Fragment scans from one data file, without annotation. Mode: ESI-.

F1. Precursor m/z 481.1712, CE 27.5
{"mzs": [173.0446,93.0333,134.0363,481.1711,307.1185,111.0440,178.0263,67.0176,87.0075,191.0555,137.0233,155.0340,71.0125,449.1460,275.0923,59.0125,177.0183,135.0444,133.0284,174.0483,60.9917,69.0332,179.0344],
 "intensities": [10000,5171,1960,1689,930,860,860,800,770,720,480,480,470,420,370,360,340,320,260,260,250,230,220]}

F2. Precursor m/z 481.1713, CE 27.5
{"mzs": [93.0333,173.0446,449.1449,87.0075,67.0176,111.0441,481.1698,134.0364,178.0262,135.0442,71.0125,60.9917,155.0337,69.0332,137.0234,191.0554,450.1501,59.0125,133.0289,81.0333,179.0337,83.0488,129.0181,177.0175,275.0928],
 "intensities": [10000,8320,4099,1851,1400,1300,1100,980,920,620,610,490,460,430,410,410,380,360,340,320,290,280,260,230,220]}

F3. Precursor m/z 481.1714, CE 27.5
{"mzs": [191.0553,449.1445,85.0282,93.0334,173.0447,231.1021,202.0631,87.0074,127.0392,275.0936,187.0755,192.0586,213.0907],
 "intensities": [10000,1420,990,730,660,500,410,260,260,240,230,220,210]}

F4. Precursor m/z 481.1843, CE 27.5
{"mzs": [191.0551,59.0125,209.1179,96.9588,173.0442,71.0126,93.0333,463.3048,152.9951,161.0443,85.0281,87.0076,101.0232,111.0437,57.0328,89.0231,69.0334,196.0643,114.1293,325.2770,166.9269,172.0521,72.9917],
 "intensities": [10000,5972,3240,3191,2661,2490,2469,2230,1680,1630,1570,1530,1479,1420,1379,1360,1230,1190,1170,1150,1140,1130,1080]}

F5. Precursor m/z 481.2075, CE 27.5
{"mzs": [111.0076,87.0074,173.0083,96.9587,99.0074,67.0174,112.0113,57.0332],
 "intensities": [10000,840,700,280,260,230,230,220]}

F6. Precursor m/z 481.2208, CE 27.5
{"mzs": [78.9577,481.2207,152.9949,171.0055,191.0553,96.9684,59.0125,93.0334],
 "intensities": [10000,5898,4441,2230,830,730,390,300]}

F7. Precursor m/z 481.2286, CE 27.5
{"mzs": [75.0074,59.0124,191.0557,71.0126,101.0233,89.0232,85.0283,72.9917,73.0282],
 "intensities": [10000,650,620,390,320,280,230,220,200]}

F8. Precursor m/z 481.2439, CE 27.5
{"mzs": [111.0440,173.0446,93.0333,307.1910,155.0341,83.0489,325.2016,73.0282,289.1808,109.0282,137.0234,201.1128,99.0075,85.0281,213.1125,99.0441,129.0184,199.1332,125.0960,191.0552,81.0333,71.0124,59.0124,69.0331,94.0366,245.1908,55.0175],
 "intensities": [10000,7788,6768,2561,1630,1490,1479,1390,1350,1290,920,760,750,610,390,370,360,340,330,280,270,260,220,210,210,210,200]}

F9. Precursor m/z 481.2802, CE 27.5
{"mzs": [481.2807,72.9918,101.0232,85.0282,71.0125,111.0439,155.0341,173.0444,59.0125,73.0281,113.0233,233.1902,101.9949,87.0075,57.0331,129.0545,391.2483,83.0125,307.1914,191.0555,289.1817,131.0340,100.9868,171.1015,69.0333,97.0643,96.9591,463.2330],
 "intensities": [10000,2170,1820,1270,980,900,900,430,420,340,340,310,290,280,270,210,210,200,180,170,170,160,150,150,130,120,110,110]}

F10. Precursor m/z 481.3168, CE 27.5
{"mzs": [311.2225,125.0961,187.0968,481.3163,293.2126,312.2257,167.1069,97.0647,463.3059,139.1120,123.0803],
 "intensities": [10000,2520,2090,920,850,590,490,460,430,280,250]}

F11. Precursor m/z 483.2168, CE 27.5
{"mzs": [387.2284,100.0028,199.0969,483.2129,405.2390,375.2288,125.0960,180.0844,205.1343,223.0905,171.1016,382.2052,233.1293,339.1632,193.1338,217.1342,311.1068,369.2181,97.0394,182.1003,187.0963,203.1186,201.1123,215.1296,237.1059,74.0234,431.2173,207.1495],
 "intensities": [10000,9922,5220,4031,3831,3640,3430,3301,3000,2639,2600,2410,2271,2200,2190,2159,2090,2030,1920,1500,1479,1350,1260,1230,1150,1140,1100,1090]}

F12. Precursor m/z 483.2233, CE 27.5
{"mzs": [111.0076,191.0552,173.0084,93.0332,57.0332,309.2058,85.0282,173.0448,112.0107],
 "intensities": [10000,830,670,330,300,290,260,260,240]}

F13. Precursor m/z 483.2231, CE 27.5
{"mzs": [111.0076,87.0074,173.0082,191.0552,309.2067,57.0332,67.0176],
 "intensities": [10000,1000,790,430,280,210,200]}

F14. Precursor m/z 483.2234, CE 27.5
{"mzs": [111.0076,173.0082,87.0074,191.0555,67.0175],
 "intensities": [10000,650,570,220,200]}

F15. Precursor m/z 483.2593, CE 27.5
{"mzs": [111.0440,173.0446,93.0333,309.2071,327.2176,155.0340,73.0281,83.0489,291.1964,109.0283,201.1125,137.0233,99.0075,213.1124,85.0282,483.2572,129.0179,81.0332,71.0127,171.1019,59.0123,99.0439,174.0479,57.0331,111.0073,125.0961,209.1181,143.0340],
 "intensities": [10000,8491,6948,2200,2000,1880,1630,1560,1550,1520,1290,1100,760,590,510,480,400,350,330,310,300,290,290,280,260,250,250,240]}

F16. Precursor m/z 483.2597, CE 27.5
{"mzs": [191.0554,291.1964,309.2070,85.0282,201.1127,93.0333,199.0964,100.0028,387.2348,139.1119,310.2101,173.0447,209.1174,247.2062,465.2501,59.0125,125.0960,375.2285,171.1017,182.0217,292.1996,111.0441,405.2398,205.1336,483.2608,151.1121,73.0283,221.1172],
 "intensities": [10000,8052,7881,1350,1340,1160,950,940,780,740,710,700,610,610,590,570,530,520,470,470,440,430,430,390,390,360,340,340]}

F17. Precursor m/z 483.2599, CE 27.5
{"mzs": [191.0553,309.2068,85.0282,111.0076,291.1960,465.2487,93.0333,310.2107,192.0587,87.0075,127.0390,185.1170,229.1071,59.0124,173.0448],
 "intensities": [10000,4209,1120,840,450,430,410,350,320,290,280,270,270,200,200]}

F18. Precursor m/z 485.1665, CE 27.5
{"mzs": [191.0554,467.1558,93.0333,173.0448,485.1654,134.0362,85.0282,137.0235,87.0075,109.0282,67.0175,111.0440,59.0124,151.0392,136.0159,468.1589,135.0440,437.1448,311.1126,293.1025,192.0588,370.0889,127.0393,71.0126,233.0656,60.9919,171.0282,231.1019],
 "intensities": [10000,5010,4871,3359,1689,1630,1060,1000,950,770,710,700,580,470,460,410,360,330,320,290,240,240,230,220,210,200,200,200]}

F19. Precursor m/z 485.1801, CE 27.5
{"mzs": [485.1766,189.0661,191.0552,161.0710,175.0867,71.0125,59.0125,203.0819,93.0333,101.0232,85.0281,173.0446,467.1560,87.0075,305.1140,113.0233,221.0661,205.0863,89.0231,160.0630,176.0469,73.0282,161.0445,131.0339,257.0813,119.0337,187.0886,249.1130],
 "intensities": [10000,9570,8711,7769,2739,2561,2529,2030,1940,1570,1550,1500,1370,1140,1020,870,840,830,810,800,780,730,640,550,500,460,360,360]}

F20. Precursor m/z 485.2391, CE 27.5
{"mzs": [111.0076,173.0083,87.0074],
 "intensities": [10000,780,680]}

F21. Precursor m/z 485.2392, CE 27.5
{"mzs": [111.0076,87.0075,173.0083,191.0552,311.2224,485.2405,112.0109,57.0332,67.0175],
 "intensities": [10000,1230,880,670,560,290,270,210,200]}

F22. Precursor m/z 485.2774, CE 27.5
{"mzs": [191.0553,311.2227,111.0076,85.0281,93.0333,439.3212,467.2637,293.2125,312.2263,229.1071,87.0076,173.0445,167.1066,185.1177,97.0648,112.0112,71.0125,139.1120,192.0594,111.0437,59.0125],
 "intensities": [10000,9141,1890,1150,800,700,600,580,550,510,500,450,410,390,340,290,260,260,240,230,200]}

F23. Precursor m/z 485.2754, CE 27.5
{"mzs": [311.2226,293.2119,191.0552,139.1121,201.1122,85.0283,93.0333,312.2270,173.0445,467.2622,59.0124,294.2154,183.1020,197.1171,467.1566,87.0076,192.0585,111.0443,71.0126],
 "intensities": [10000,4561,2810,960,930,850,800,640,520,490,410,330,300,290,270,260,250,220,200]}

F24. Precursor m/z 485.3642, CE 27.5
{"mzs": [453.3375,451.3215,485.3708,257.2392,407.3316,255.2318,454.3429,441.3409,256.2359,405.3131,152.9949,97.0645,391.2996,78.9578,452.3237,471.3455,191.0561,389.2805,439.3204,153.9973],
 "intensities": [10000,3931,1639,1600,1140,1050,1030,950,770,760,620,460,380,360,300,300,250,240,230,210]}

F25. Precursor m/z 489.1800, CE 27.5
{"mzs": [118.9797,489.1797,59.0125,74.9897,471.1691,89.0231,71.0125,101.0232,119.0338,113.0233,247.1156,213.1273,472.1723,85.0282,291.1060],
 "intensities": [10000,5029,2111,1750,1700,1310,1110,630,510,420,330,280,240,230,210]}

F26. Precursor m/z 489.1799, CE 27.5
{"mzs": [283.0491,102.9847,59.0125,284.0310,58.9947,71.0125,255.0294,87.0075,89.0231,101.0230,113.0232,161.0444,85.0282,249.0612,227.0339,285.0408,191.0554,120.9952,489.1738,73.0281,96.9589,119.0339,137.0962,309.1131,267.1593],
 "intensities": [10000,9268,2140,2111,2050,1960,1410,1310,1110,1040,820,770,730,730,720,720,670,520,360,330,320,310,310,300,240]}

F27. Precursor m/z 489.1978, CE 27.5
{"mzs": [101.0232,59.0125,71.0125,429.1763,283.1185,155.0340,89.0231,113.0232,85.0282,161.0447,68.9968,73.0281,123.0440,95.0126,83.0124,119.0338,69.0332,471.1502,99.0075,225.0755,191.0558,72.9918,102.0184,309.0966,179.0545,125.0232,430.1796,87.0074],
 "intensities": [10000,7690,5708,5508,3889,3350,2930,2419,2150,2010,1740,1500,1300,1270,1230,1160,920,710,660,660,570,530,460,460,450,440,430,420]}

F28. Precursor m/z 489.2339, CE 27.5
{"mzs": [267.1599,59.0125,179.1067,69.0332,268.1630,57.0333,83.0488,283.0492,135.1171,102.9846,113.0234,71.0126,89.0232,197.1175,101.0230],
 "intensities": [10000,5439,910,600,500,470,450,400,380,290,290,280,260,240,210]}

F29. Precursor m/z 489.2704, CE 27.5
{"mzs": [489.2702,59.0125,211.1333,71.0125,89.0232,327.2172,101.0232,61.9870,291.1964,113.0234,85.0282,191.0553,221.1177,185.1175,183.1385,93.0332,119.0339,72.9917,87.0074,239.1282,309.2067,209.1175,135.0289,197.1170,311.2221,229.1442,173.0450,57.0333],
 "intensities": [10000,2700,2410,1500,990,850,820,670,570,530,510,440,380,340,330,240,240,220,220,220,210,200,190,180,180,170,160,150]}

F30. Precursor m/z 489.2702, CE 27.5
{"mzs": [489.2701,229.1439,59.0125,171.1017,211.1332,327.2175,71.0125,191.0553,101.0233,85.0281,291.1965,155.1066,309.2059,89.0231,93.0334,87.0074,113.0232,173.0449,391.1953,135.0289,73.0281,97.0646,209.1184,127.1116,119.0337,311.2223,72.9918,75.0072],
 "intensities": [10000,2971,1541,1390,1200,1190,980,840,620,600,550,520,470,450,380,370,340,330,290,280,260,240,230,210,190,190,180,170]}

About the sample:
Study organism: Hydrangea macrophylla
Mass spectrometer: Q Exactive
Study: Reference metabolome of Hydrangea macrophylla, several tissues, redundant spectra removed
